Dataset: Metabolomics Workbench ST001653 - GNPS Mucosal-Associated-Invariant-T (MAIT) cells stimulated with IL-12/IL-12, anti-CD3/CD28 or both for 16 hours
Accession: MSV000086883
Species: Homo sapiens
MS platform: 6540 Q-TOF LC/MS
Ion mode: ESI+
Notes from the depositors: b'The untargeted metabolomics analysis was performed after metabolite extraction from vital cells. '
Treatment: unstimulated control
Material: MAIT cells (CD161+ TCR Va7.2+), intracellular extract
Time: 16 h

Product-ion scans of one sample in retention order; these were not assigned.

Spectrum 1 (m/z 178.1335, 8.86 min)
85.084, 55; 93.973, 31; 95.972, 17; 106.067, 25; 118.920, 59; 119.914, 18; 120.954, 69; 136.930, 61; 138.964, 38; 178.133, 100

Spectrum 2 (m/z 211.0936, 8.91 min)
96.936, 100; 96.960, 58; 113.962, 87; 138.963, 58; 152.976, 76; 153.140, 15; 154.006, 36; 154.028, 13; 164.926, 88; 169.199, 10

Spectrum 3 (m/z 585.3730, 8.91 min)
77.037, 5; 112.086, 11; 184.169, 26; 217.107, 11; 284.180, 9; 316.157, 5; 441.747, 4; 467.864, 6; 570.166, 6; 585.371, 100

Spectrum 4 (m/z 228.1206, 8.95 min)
82.042, 10; 84.959, 100; 95.084, 25; 102.011, 21; 111.092, 30; 123.991, 8; 156.885, 11; 173.109, 27; 182.935, 40; 182.961, 9

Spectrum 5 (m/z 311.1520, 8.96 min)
97.027, 39; 141.061, 52; 169.091, 73; 199.997, 64; 213.087, 100; 221.060, 70; 231.083, 75; 253.116, 78; 260.887, 45; 262.861, 99

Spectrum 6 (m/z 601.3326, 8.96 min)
292.167, 57; 407.228, 99; 408.915, 23; 438.006, 24; 491.082, 42; 506.271, 20; 536.885, 44; 556.666, 26; 585.915, 22; 601.329, 100

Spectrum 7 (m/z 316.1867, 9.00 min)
72.045, 38; 116.070, 25; 116.107, 100; 140.102, 33; 182.889, 27; 220.881, 28; 221.036, 30; 255.036, 33; 277.776, 36; 287.974, 41

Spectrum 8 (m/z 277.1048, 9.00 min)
70.978, 7; 100.022, 24; 131.048, 28; 145.016, 10; 173.046, 28; 206.149, 56; 214.084, 24; 221.020, 37; 233.070, 100; 264.876, 7

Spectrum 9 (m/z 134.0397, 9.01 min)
62.988, 59; 66.021, 12; 88.991, 100; 89.036, 3; 89.060, 3; 90.995, 37; 91.871, 5; 92.902, 28

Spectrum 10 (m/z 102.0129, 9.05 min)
60.986, 100; 61.020, 6; 61.926, 14; 62.981, 83; 63.026, 3; 63.929, 46; 63.962, 2

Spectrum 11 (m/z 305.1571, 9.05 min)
84.961, 48; 108.043, 48; 118.919, 17; 136.929, 21; 181.036, 30; 212.843, 11; 223.826, 31; 231.126, 13; 268.897, 19; 305.154, 100

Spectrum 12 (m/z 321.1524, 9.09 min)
134.975, 39; 145.018, 72; 156.084, 39; 189.042, 71; 220.864, 40; 232.127, 67; 232.866, 36; 277.094, 100; 278.095, 51; 303.140, 49

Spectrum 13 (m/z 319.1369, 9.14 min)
136.928, 20; 161.094, 30; 235.014, 14; 245.225, 43; 257.306, 21; 284.880, 20; 290.063, 68; 303.139, 100; 304.145, 45; 319.134, 32

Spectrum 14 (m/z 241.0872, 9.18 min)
84.958, 88; 85.064, 100; 102.091, 75; 124.075, 16; 145.050, 30; 153.018, 75; 155.084, 21; 165.023, 87; 172.858, 63; 180.954, 78

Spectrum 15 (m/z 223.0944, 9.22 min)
101.016, 66; 124.989, 36; 137.028, 56; 149.023, 100; 165.022, 32; 178.039, 33; 187.100, 22; 198.088, 31; 207.094, 31; 223.091, 41

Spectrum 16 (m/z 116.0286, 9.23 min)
60.042, 11; 60.984, 3; 72.082, 7; 72.985, 100; 73.016, 4; 75.003, 32; 91.052, 72; 91.078, 7; 92.049, 55; 92.082, 4

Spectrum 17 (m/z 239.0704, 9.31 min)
73.065, 26; 89.058, 100; 114.966, 23; 123.118, 21; 124.114, 41; 127.974, 27; 137.965, 23; 139.999, 48; 155.012, 31; 194.049, 30

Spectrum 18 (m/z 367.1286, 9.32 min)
82.978, 7; 124.083, 7; 159.031, 8; 189.043, 26; 233.070, 49; 259.083, 16; 277.094, 52; 303.109, 7; 321.120, 100; 322.120, 24

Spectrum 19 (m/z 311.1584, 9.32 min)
90.977, 61; 100.955, 100; 131.065, 66; 140.055, 76; 198.128, 86; 213.087, 72; 214.089, 73; 230.000, 62; 266.839, 73; 311.157, 94

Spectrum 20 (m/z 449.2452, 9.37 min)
100.111, 70; 158.043, 40; 233.061, 53; 270.914, 94; 274.090, 100; 287.134, 49; 326.165, 90; 362.139, 80; 363.141, 93; 364.139, 73

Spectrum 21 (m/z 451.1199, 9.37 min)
84.080, 44; 86.094, 18; 246.099, 23; 317.157, 26; 364.135, 44; 365.142, 41; 367.130, 30; 376.126, 18; 429.256, 24; 451.118, 100

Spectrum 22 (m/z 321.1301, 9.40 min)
81.067, 49; 100.991, 61; 145.016, 52; 181.016, 66; 187.024, 39; 189.023, 45; 233.071, 95; 277.096, 78; 303.137, 100; 321.127, 84

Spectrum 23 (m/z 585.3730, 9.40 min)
102.091, 6; 202.108, 9; 403.209, 10; 439.094, 8; 468.352, 6; 495.766, 8; 509.084, 7; 561.551, 11; 573.700, 8; 585.373, 100

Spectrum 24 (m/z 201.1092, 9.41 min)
60.052, 17; 62.059, 100; 85.064, 34; 103.094, 31; 111.121, 11; 119.995, 12; 136.984, 25; 151.861, 11; 160.965, 24; 175.116, 15

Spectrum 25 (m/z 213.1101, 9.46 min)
84.959, 65; 96.961, 86; 97.063, 58; 101.965, 100; 118.062, 50; 140.914, 37; 146.118, 71; 172.076, 27; 173.115, 27; 195.995, 50

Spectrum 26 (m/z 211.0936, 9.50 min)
68.979, 24; 78.948, 41; 81.045, 50; 95.063, 100; 96.962, 54; 96.986, 7; 125.070, 70; 142.015, 64; 154.077, 52; 193.133, 63

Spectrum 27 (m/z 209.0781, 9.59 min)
84.958, 47; 120.019, 47; 123.115, 18; 127.954, 39; 135.869, 20; 136.871, 25; 138.881, 15; 152.976, 100; 161.106, 31; 194.159, 17

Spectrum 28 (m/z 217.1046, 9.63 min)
62.061, 100; 69.068, 58; 83.047, 33; 84.961, 56; 113.058, 42; 136.931, 46; 146.056, 16; 155.104, 38; 183.156, 17; 200.163, 66

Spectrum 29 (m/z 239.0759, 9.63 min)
84.957, 76; 93.973, 100; 101.951, 99; 123.012, 95; 130.871, 57; 147.984, 68; 181.015, 35; 181.127, 57; 181.867, 27; 221.066, 59

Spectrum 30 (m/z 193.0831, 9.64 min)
84.961, 20; 106.972, 43; 121.064, 35; 122.969, 34; 123.011, 3; 138.067, 100; 138.100, 10; 141.174, 5; 169.063, 8; 169.079, 3

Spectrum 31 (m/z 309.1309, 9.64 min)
60.043, 100; 74.929, 88; 76.020, 56; 85.063, 75; 198.889, 81; 213.084, 58; 217.830, 59; 233.010, 82; 293.133, 94; 309.127, 69

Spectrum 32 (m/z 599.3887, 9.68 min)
184.169, 37; 216.118, 12; 298.198, 11; 299.201, 5; 385.266, 5; 403.923, 5; 450.337, 15; 477.011, 8; 509.659, 10; 599.389, 100

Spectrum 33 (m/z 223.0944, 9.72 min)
71.047, 96; 93.068, 78; 95.015, 70; 96.938, 49; 126.867, 25; 149.012, 99; 151.919, 100; 165.035, 34; 165.061, 10; 209.126, 20

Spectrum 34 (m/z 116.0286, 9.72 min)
60.986, 90; 61.013, 5; 70.064, 48; 70.081, 7; 72.082, 5; 72.936, 85; 72.986, 100; 73.036, 4; 84.957, 22; 84.980, 3

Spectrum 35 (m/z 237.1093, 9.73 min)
89.059, 49; 121.064, 91; 162.089, 51; 165.055, 100; 174.020, 54; 177.043, 78; 190.848, 53; 199.042, 33; 202.103, 36; 237.107, 25

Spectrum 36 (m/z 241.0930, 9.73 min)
72.043, 66; 88.075, 100; 98.983, 46; 116.070, 27; 116.078, 12; 158.041, 45; 160.991, 32; 202.961, 50; 207.111, 57; 207.827, 59

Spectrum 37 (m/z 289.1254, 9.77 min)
84.081, 100; 90.975, 22; 107.052, 11; 120.042, 13; 157.895, 16; 162.052, 23; 166.868, 9; 202.105, 16; 281.061, 16; 289.125, 87

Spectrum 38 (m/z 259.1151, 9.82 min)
95.057, 37; 105.034, 79; 106.085, 58; 156.888, 29; 168.106, 24; 184.131, 41; 186.049, 47; 200.127, 47; 244.189, 41; 259.111, 100

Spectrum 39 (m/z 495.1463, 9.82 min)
95.049, 41; 113.033, 20; 136.060, 26; 160.041, 19; 420.235, 14; 422.350, 15; 454.141, 15; 456.341, 21; 467.171, 13; 495.144, 100

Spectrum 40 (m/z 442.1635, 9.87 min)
117.072, 87; 153.067, 52; 162.020, 56; 164.015, 58; 177.112, 48; 196.062, 63; 202.106, 100; 245.144, 86; 327.219, 47; 343.095, 49

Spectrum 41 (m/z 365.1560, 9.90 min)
71.050, 79; 100.989, 31; 145.013, 29; 189.043, 30; 207.111, 40; 234.994, 24; 298.202, 43; 321.120, 100; 322.122, 61; 329.905, 31

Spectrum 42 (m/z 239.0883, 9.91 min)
72.081, 100; 84.079, 83; 84.097, 13; 84.113, 8; 100.993, 22; 117.039, 4; 125.061, 6; 153.179, 5

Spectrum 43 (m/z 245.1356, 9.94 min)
80.947, 22; 81.068, 24; 85.028, 38; 86.095, 94; 93.043, 29; 106.084, 23; 140.001, 52; 178.876, 15; 226.908, 8; 245.136, 100

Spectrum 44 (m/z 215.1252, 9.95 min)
83.034, 100; 83.079, 3; 97.945, 64; 99.046, 46; 121.089, 76; 121.112, 15; 147.043, 18; 167.989, 31

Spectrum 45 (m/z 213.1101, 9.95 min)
84.081, 93; 85.087, 87; 96.960, 100; 97.017, 3; 129.037, 11; 138.054, 34; 160.009, 37

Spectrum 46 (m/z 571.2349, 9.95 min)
156.057, 2; 193.050, 4; 285.037, 12; 370.993, 9; 389.942, 11; 404.977, 3; 507.995, 4; 512.888, 5; 545.141, 5; 571.234, 100

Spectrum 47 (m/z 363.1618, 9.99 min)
86.097, 9; 183.055, 10; 189.045, 9; 204.892, 13; 233.069, 12; 277.095, 28; 305.157, 13; 306.097, 6; 321.119, 10; 363.162, 100

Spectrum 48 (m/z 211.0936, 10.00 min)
109.063, 74; 128.167, 17; 130.023, 59; 130.090, 4; 137.964, 76; 138.012, 4; 138.915, 100; 182.154, 78; 182.202, 4

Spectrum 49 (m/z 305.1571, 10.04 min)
85.065, 17; 90.053, 6; 116.961, 5; 157.043, 6; 169.050, 3; 179.069, 4; 214.918, 5; 248.020, 4; 291.093, 4; 305.156, 100

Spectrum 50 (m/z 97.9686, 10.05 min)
72.936, 47; 91.487, 100; 91.526, 6

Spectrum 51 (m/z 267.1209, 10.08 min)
72.936, 38; 118.919, 36; 136.078, 38; 140.071, 40; 152.054, 41; 179.104, 63; 211.095, 70; 214.184, 51; 251.118, 59; 267.119, 100

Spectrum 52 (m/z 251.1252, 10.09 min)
163.076, 62; 163.100, 12; 163.127, 4; 186.871, 45; 186.923, 4; 186.951, 2; 205.077, 13; 251.122, 100

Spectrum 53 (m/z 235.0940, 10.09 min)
84.959, 100; 84.993, 4; 102.089, 50; 175.916, 38

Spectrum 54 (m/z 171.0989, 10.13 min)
69.069, 67; 85.945, 74; 96.960, 100; 100.072, 32; 112.990, 38; 113.963, 33; 123.967, 49; 127.132, 7; 136.109, 45; 136.143, 5

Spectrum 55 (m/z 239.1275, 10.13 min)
102.999, 88; 121.101, 50; 124.048, 38; 125.057, 25; 163.069, 90; 198.886, 23; 221.071, 27; 221.111, 50; 222.118, 100; 239.124, 40

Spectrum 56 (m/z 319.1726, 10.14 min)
86.095, 7; 117.072, 13; 148.964, 16; 160.075, 6; 165.108, 10; 178.009, 5; 188.885, 10; 277.093, 11; 287.103, 5; 319.173, 100

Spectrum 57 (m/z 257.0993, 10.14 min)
71.048, 65; 85.027, 40; 88.074, 51; 99.045, 36; 112.988, 69; 141.089, 100; 145.050, 90; 156.079, 100; 172.923, 37; 227.086, 51

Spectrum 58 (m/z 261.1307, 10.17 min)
81.068, 10; 82.017, 4; 85.065, 20; 86.093, 8; 121.102, 14; 161.008, 9; 165.920, 22; 191.114, 22; 195.048, 22; 261.130, 100

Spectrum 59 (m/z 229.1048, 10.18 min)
72.079, 31; 84.961, 78; 88.075, 100; 97.027, 36; 99.933, 39; 100.046, 37; 113.014, 30; 134.942, 27; 138.021, 72; 155.068, 84

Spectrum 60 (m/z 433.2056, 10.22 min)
110.071, 12; 155.069, 15; 202.110, 15; 224.057, 11; 326.811, 21; 336.852, 10; 345.788, 7; 385.239, 9; 413.781, 10; 433.203, 100
